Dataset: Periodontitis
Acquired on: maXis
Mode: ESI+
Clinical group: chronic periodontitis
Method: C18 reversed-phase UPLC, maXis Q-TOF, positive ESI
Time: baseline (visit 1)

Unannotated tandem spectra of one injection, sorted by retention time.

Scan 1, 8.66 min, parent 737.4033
139.071 7
140.083 9
155.072 7
184.111 6
186.087 7
199.092 11
215.089 9
271.148 11
272.165 7
287.150 7
488.110 7
613.708 7
735.336 8
737.405 100

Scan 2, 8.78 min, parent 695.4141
213.096 5
256.970 4
314.189 4
417.228 6
420.356 4
443.241 30
444.246 7
474.264 4
489.301 4
640.348 5
660.006 5
686.220 6
693.372 8
695.412 100

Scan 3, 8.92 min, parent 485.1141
303.878 7
329.889 7
332.859 9
362.826 7
368.894 11
374.815 7
397.194 7
397.850 7
410.849 14
446.863 20
447.872 11
448.922 8
464.869 9
485.112 100

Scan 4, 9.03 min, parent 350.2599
112.028 12
121.033 1
131.001 8
149.011 2
223.048 7
231.143 13
232.145 1
295.194 6
296.198 1
313.205 7
314.211 2
331.216 6
332.216 2
350.259 100

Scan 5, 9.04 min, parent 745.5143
295.197 42
313.205 94
314.208 22
331.217 81
332.220 14
369.231 18
387.248 13
413.263 11
415.236 100
416.239 23
433.248 23
699.504 39
700.508 15
745.512 36

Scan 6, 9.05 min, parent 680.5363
231.144 10
350.259 13
350.760 6
353.267 100
354.272 14
515.397 9
515.896 8
516.399 5

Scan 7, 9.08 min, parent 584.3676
245.896 7
286.089 7
290.075 10
303.185 13
359.015 7
392.842 7
418.291 17
425.784 8
508.124 7
513.329 100
514.332 42
515.342 8
515.550 7
584.367 94

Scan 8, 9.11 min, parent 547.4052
293.181 56
294.181 14
311.191 100
312.194 20
329.201 30
330.203 6
547.402 11

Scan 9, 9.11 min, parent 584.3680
290.073 4
293.177 8
303.188 5
311.189 12
329.197 4
418.290 4
458.325 3
458.820 3
513.328 53
514.334 17
515.337 6
517.360 3
547.409 10
584.368 100

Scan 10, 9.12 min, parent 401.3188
167.142 19
199.169 11
237.216 15
255.232 16
272.116 10
293.177 87
295.214 12
311.190 100
312.195 26
329.200 50
331.211 13
361.167 16
362.172 10
399.284 10

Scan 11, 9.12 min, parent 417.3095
269.916 6
293.186 8
295.193 16
297.207 8
311.192 12
313.204 24
331.210 16
332.220 5
353.263 10
387.247 6
393.175 7
408.141 8
415.237 8
417.307 100

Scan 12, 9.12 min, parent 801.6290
293.179 60
294.180 12
311.190 100
312.193 22
329.201 28
330.202 8
547.404 92
548.408 29
549.407 15
